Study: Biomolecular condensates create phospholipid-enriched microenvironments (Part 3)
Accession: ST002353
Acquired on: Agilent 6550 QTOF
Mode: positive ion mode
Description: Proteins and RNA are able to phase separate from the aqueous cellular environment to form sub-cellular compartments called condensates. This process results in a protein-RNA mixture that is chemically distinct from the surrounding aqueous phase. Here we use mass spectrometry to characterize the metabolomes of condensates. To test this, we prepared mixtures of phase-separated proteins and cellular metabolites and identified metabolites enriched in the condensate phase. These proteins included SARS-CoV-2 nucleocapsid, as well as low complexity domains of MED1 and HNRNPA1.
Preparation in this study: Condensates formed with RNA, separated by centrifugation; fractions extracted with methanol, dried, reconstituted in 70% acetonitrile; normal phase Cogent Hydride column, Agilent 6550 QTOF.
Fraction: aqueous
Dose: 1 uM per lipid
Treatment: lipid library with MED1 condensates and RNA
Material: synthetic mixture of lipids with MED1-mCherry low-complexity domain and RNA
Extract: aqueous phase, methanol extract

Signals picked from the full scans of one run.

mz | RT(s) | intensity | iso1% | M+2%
502.373 | 99 | 1.3e5 | 32 | -
529.432 | 99 | 1.1e5 | - | -
510.435 | 99 | 9.0e4 | 37 | -
662.546 | 99 | 6.7e4 | - | -
467.384 | 99 | 4.7e4 | - | -
240.194 | 99 | 4.1e4 | - | -
464.357 | 99 | 4.0e4 | - | -
524.451 | 99 | 3.8e4 | - | -
482.405 | 100 | 1.0e6 | 28 | 5
181.025 | 100 | 6.6e5 | - | -
439.354 | 100 | 3.3e5 | 30 | -
198.051 | 100 | 2.1e5 | - | -
208.045 | 100 | 1.3e5 | - | -
596.509 | 100 | 1.2e5 | 39 | -
514.054 | 100 | 1.2e5 | - | -
496.420 | 100 | 6.8e4 | - | -
488.358 | 100 | 5.6e4 | - | -
381.986 | 100 | 5.0e4 | - | -
258.205 | 100 | 4.4e4 | - | -
437.373 | 101 | 2.4e5 | - | -
362.057 | 101 | 2.3e5 | - | -
468.389 | 101 | 2.2e5 | 31 | -
569.097 | 101 | 2.0e5 | - | -
208.046 | 101 | 1.6e5 | - | -
546.400 | 101 | 1.6e5 | - | -
59.059 | 101 | 9.7e4 | - | -
554.462 | 101 | 8.8e4 | - | -
239.079 | 101 | 8.6e4 | - | -
242.175 | 101 | 8.5e4 | - | -
423.357 | 101 | 6.2e4 | - | -
343.260 | 102 | 1.4e6 | 20 | -
526.432 | 102 | 1.0e6 | - | -
570.458 | 102 | 8.5e5 | 34 | -
216.195 | 102 | 2.3e5 | - | -
154.086 | 102 | 1.3e5 | - | -
371.291 | 102 | 1.0e5 | - | -
540.445 | 102 | 5.6e4 | - | -
584.472 | 102 | 4.7e4 | - | -
614.484 | 103 | 4.5e5 | 34 | -
728.589 | 103 | 1.6e5 | - | -
220.169 | 103 | 9.2e4 | 18 | -
700.557 | 103 | 5.8e4 | - | -
257.221 | 103 | 5.2e4 | - | -
293.099 | 104 | 1.3e7 | 11 | 2
331.054 | 104 | 1.5e5 | 13 | 9
329.244 | 104 | 9.9e4 | - | -
600.468 | 104 | 5.5e4 | 32 | -
187.071 | 104 | 4.7e4 | - | -
678.479 | 104 | 4.5e4 | - | -
315.081 | 105 | 7.4e6 | 10 | 2
772.615 | 105 | 1.2e5 | - | -
243.206 | 106 | 6.8e4 | - | -
658.510 | 107 | 3.0e5 | 35 | -
744.583 | 107 | 6.0e4 | - | -
380.014 | 108 | 6.9e4 | - | -
644.494 | 108 | 4.7e4 | - | -
722.506 | 108 | 4.2e4 | - | -
816.641 | 109 | 1.4e5 | 46 | -
150.988 | 110 | 3.8e4 | - | -
702.536 | 111 | 1.4e5 | 38 | 10
60.043 | 114 | 7.2e4 | - | -
860.667 | 114 | 5.0e4 | 50 | -
351.227 | 115 | 7.4e4 | 25 | -
307.113 | 116 | 6.4e4 | 16 | -
221.117 | 117 | 1.1e5 | 18 | -
277.181 | 117 | 5.7e4 | - | -
321.129 | 117 | 4.1e4 | - | -
237.112 | 118 | 4.3e5 | - | -
238.143 | 118 | 5.2e4 | - | -
308.207 | 119 | 1.3e5 | 23 | -
266.173 | 119 | 1.0e5 | - | -
773.589 | 119 | 6.6e4 | 63 | 18
291.181 | 119 | 6.5e4 | - | -
209.157 | 119 | 4.3e4 | - | -
354.229 | 119 | 4.0e4 | - | -
226.181 | 122 | 2.0e6 | 14 | -
244.191 | 122 | 1.5e6 | 14 | 2
198.185 | 122 | 9.2e4 | 20 | -
180.174 | 122 | 5.0e4 | - | -
212.165 | 123 | 1.6e5 | - | -
230.175 | 123 | 1.1e5 | 17 | -
746.562 | 123 | 5.2e4 | 44 | -
792.629 | 125 | 1.0e5 | - | -
302.243 | 127 | 4.0e4 | 23 | -
146.081 | 128 | 1.3e5 | 9 | -
793.632 | 128 | 6.0e4 | 31 | -
168.102 | 134 | 5.2e4 | - | -
250.987 | 139 | 1.5e5 | - | -
276.269 | 142 | 1.0e5 | - | -
318.315 | 142 | 4.0e4 | - | -
208.170 | 143 | 2.0e5 | - | -
290.284 | 143 | 5.9e4 | - | -
248.237 | 144 | 1.5e5 | 22 | -
378.239 | 144 | 8.9e4 | 23 | -
262.253 | 144 | 8.7e4 | 21 | -
326.379 | 145 | 2.1e6 | 22 | 2
196.169 | 145 | 5.8e4 | 17 | -
220.206 | 146 | 1.5e5 | 19 | -
234.221 | 146 | 9.7e4 | 18 | -
360.362 | 146 | 8.5e4 | - | -
396.420 | 146 | 5.9e4 | 27 | -
332.331 | 147 | 3.9e5 | 26 | 3
590.207 | 147 | 1.5e5 | 32 | 7
573.180 | 147 | 1.2e5 | 30 | 18
466.176 | 147 | 1.0e5 | 21 | -
368.389 | 147 | 7.9e4 | 27 | -
449.149 | 147 | 5.3e4 | 22 | -
298.346 | 147 | 4.8e4 | 23 | -
521.164 | 147 | 4.5e4 | 28 | -
304.300 | 148 | 1.7e5 | 25 | -
340.357 | 148 | 1.3e5 | 24 | -
312.326 | 148 | 1.1e5 | 23 | -
206.190 | 148 | 8.8e4 | 15 | -
250.144 | 148 | 5.2e4 | - | -
292.226 | 148 | 4.8e4 | - | -
288.181 | 148 | 4.3e4 | - | -
284.295 | 149 | 8.9e4 | 22 | -
192.174 | 149 | 7.7e4 | 15 | -
206.102 | 149 | 4.8e4 | - | -
317.057 | 149 | 4.7e4 | - | -
516.209 | 150 | 1.4e5 | 28 | 12
242.284 | 150 | 9.2e4 | - | -
350.058 | 150 | 9.0e4 | - | -
256.263 | 150 | 4.3e4 | - | -
262.214 | 150 | 3.9e4 | - | -
266.212 | 151 | 2.2e5 | 21 | -
219.174 | 151 | 2.1e5 | - | -
262.180 | 151 | 2.0e5 | 18 | -
220.170 | 151 | 6.1e4 | 18 | -
178.159 | 151 | 4.4e4 | - | -
219.138 | 151 | 4.2e4 | 26 | -
279.207 | 152 | 1.1e6 | 17 | 2
288.289 | 152 | 5.5e4 | - | -
290.269 | 152 | 4.1e4 | - | -
214.180 | 152 | 4.0e4 | - | -
348.043 | 153 | 5.5e4 | - | -
254.175 | 153 | 4.8e4 | - | -
274.274 | 153 | 4.1e4 | - | -
277.192 | 154 | 4.3e6 | 16 | -
295.204 | 154 | 9.0e4 | 19 | -
130.159 | 154 | 7.7e4 | - | -
282.207 | 154 | 6.6e4 | - | -
275.175 | 154 | 5.7e4 | - | -
170.118 | 155 | 2.2e5 | - | -
198.149 | 155 | 9.1e4 | - | -
276.195 | 155 | 4.2e4 | - | -
311.191 | 156 | 1.9e5 | - | -
244.192 | 156 | 8.0e4 | - | -
674.463 | 156 | 6.0e4 | 50 | -
123.080 | 156 | 5.4e4 | - | -
158.095 | 156 | 4.4e4 | - | -
139.086 | 157 | 7.3e4 | - | -
331.054 | 157 | 6.3e4 | - | -
292.191 | 157 | 6.2e4 | - | -
235.181 | 157 | 6.2e4 | - | -
321.095 | 157 | 5.1e4 | - | -
292.115 | 158 | 5.7e4 | - | -
321.316 | 158 | 4.4e4 | - | -
294.206 | 159 | 2.7e5 | - | -
331.260 | 159 | 6.8e4 | - | -
293.101 | 160 | 1.9e7 | 14 | 2
160.061 | 160 | 1.8e5 | - | -
159.077 | 160 | 8.6e4 | - | -
132.066 | 160 | 6.6e4 | - | -
187.072 | 162 | 1.3e5 | - | -
930.191 | 163 | 7.8e4 | 37 | -
209.118 | 163 | 6.3e4 | - | -
293.174 | 164 | 2.3e6 | 15 | -
237.113 | 164 | 4.9e5 | 15 | -
307.114 | 164 | 1.1e5 | - | -
321.130 | 164 | 1.1e5 | - | -
223.206 | 164 | 4.4e4 | - | -
176.092 | 165 | 1.1e5 | - | -
325.202 | 165 | 1.0e5 | - | -
251.238 | 165 | 7.7e4 | - | -
158.082 | 166 | 8.2e4 | - | -
225.149 | 167 | 4.7e4 | - | -
129.066 | 167 | 4.2e4 | - | -
195.124 | 170 | 2.0e5 | - | -
247.093 | 170 | 4.4e4 | - | -
131.082 | 175 | 6.1e4 | - | -
790.590 | 179 | 3.9e4 | - | -
139.058 | 183 | 5.8e4 | - | -
260.174 | 184 | 4.9e4 | - | -
294.212 | 196 | 1.6e5 | - | -
239.151 | 200 | 2.3e5 | 13 | -
256.177 | 201 | 6.3e4 | - | -
250.130 | 203 | 5.5e4 | - | -
160.061 | 214 | 1.6e5 | - | -
266.212 | 217 | 5.3e4 | - | -
260.166 | 220 | 4.8e4 | - | -
129.066 | 221 | 4.7e4 | - | -
293.101 | 222 | 1.7e7 | 13 | -
189.088 | 222 | 3.4e5 | 9 | -
187.072 | 222 | 1.5e5 | - | -
159.077 | 222 | 1.1e5 | - | -
131.082 | 222 | 7.8e4 | - | -
227.176 | 228 | 1.9e5 | 15 | -
300.202 | 232 | 2.7e5 | 16 | -
283.176 | 232 | 1.7e5 | 17 | -
